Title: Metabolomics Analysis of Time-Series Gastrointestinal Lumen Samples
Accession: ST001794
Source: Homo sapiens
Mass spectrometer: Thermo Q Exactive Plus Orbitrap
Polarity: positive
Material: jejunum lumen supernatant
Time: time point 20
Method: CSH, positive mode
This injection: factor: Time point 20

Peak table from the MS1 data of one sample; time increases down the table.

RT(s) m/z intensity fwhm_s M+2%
180 252.047 1.4e5 4 -
180 456.858 9.0e4 4 -
180 142.004 3.4e5 34 -
180 818.624 1.2e5 2 -
180 215.106 1.1e5 9 -
180 414.870 1.1e5 9 -
180 588.450 9.0e4 2 -
181 546.403 4.1e5 3 -
181 518.371 4.0e5 3 -
181 523.326 2.6e5 3 -
181 180.103 1.3e5 24 -
181 216.924 3.2e5 29 -
181 774.597 1.5e5 3 -
181 472.904 1.1e5 6 -
182 326.307 3.7e5 2 -
182 213.229 1.3e5 11 -
182 214.958 1.3e5 5 -
182 302.307 1.0e5 9 -
182 128.954 8.7e4 3 -
182 362.928 2.7e5 11 -
182 730.571 2.0e5 3 -
182 158.965 1.7e5 17 -
182 352.899 1.4e5 10 -
182 420.887 1.3e5 11 -
183 214.146 5.4e5 6 -
183 444.381 2.9e5 2 -
183 424.284 2.8e5 2 -
183 208.171 2.2e5 3 -
183 417.370 2.1e5 2 -
183 236.163 1.2e5 2 -
183 445.402 1.2e5 1 -
183 334.311 8.9e4 4 -
183 686.544 4.4e5 2 -
183 193.160 3.6e5 2 -
183 211.170 3.2e5 2 -
183 266.174 3.1e5 2 -
183 209.155 2.9e5 3 -
183 341.318 2.3e5 15 -
183 175.149 2.3e5 2 -
183 173.133 2.0e5 2 -
183 191.144 2.0e5 2 -
183 221.176 2.0e5 2 -
183 227.213 1.8e5 2 -
183 181.159 1.8e5 3 -
183 336.252 1.8e5 6 -
183 163.149 1.4e5 2 -
183 220.168 1.3e5 3 -
183 297.263 1.2e5 5 -
183 328.322 1.1e5 2 -
183 196.220 1.0e5 4 -
183 308.208 9.7e4 4 -
184 497.242 4.6e5 4 -
184 140.069 3.5e5 1 -
184 429.254 3.1e5 4 -
184 503.259 2.5e5 3 -
184 196.180 1.8e5 8 -
184 507.334 1.4e5 2 -
184 158.035 1.2e5 44 -
184 310.312 1.0e5 2 -
184 432.240 1.0e5 3 -
184 642.517 4.3e5 3 -
184 271.264 2.7e5 2 -
184 198.197 1.5e5 12 -
184 425.242 1.4e5 2 -
184 159.027 1.2e5 32 -
184 393.292 1.0e5 2 -
184 519.224 9.0e4 3 -
184 383.257 5.7e5 4 -
184 236.169 5.5e5 3 -
184 773.548 4.5e5 2 -
184 552.405 3.6e5 2 -
184 784.687 3.4e5 3 -
184 1085.842 2.7e5 2 -
184 369.353 2.1e5 2 -
184 511.285 1.9e5 3 -
184 798.702 1.8e5 2 -
184 415.262 1.6e5 2 -
184 735.537 1.5e5 2 -
184 281.268 1.4e5 3 -
184 294.244 1.3e5 4 -
184 218.152 1.1e5 2 -
184 210.059 1.1e5 6 -
184 312.255 1.0e5 2 -
184 310.239 8.7e4 2 -
185 598.491 5.7e5 2 -
185 214.150 5.2e5 2 -
185 214.036 4.4e5 4 -
185 498.245 9.7e4 3 -
185 214.075 4.6e5 41 -
185 565.230 3.2e5 4 -
185 332.296 1.4e5 2 -
185 493.230 1.4e5 4 -
185 465.321 1.3e5 2 -
185 359.328 1.2e5 11 -
186 343.333 3.1e5 7 -
187 451.305 4.4e5 3 -
187 474.381 3.1e5 4 -
187 278.894 1.9e5 5 -
187 217.106 1.1e5 5 -
187 446.349 3.8e5 3 -
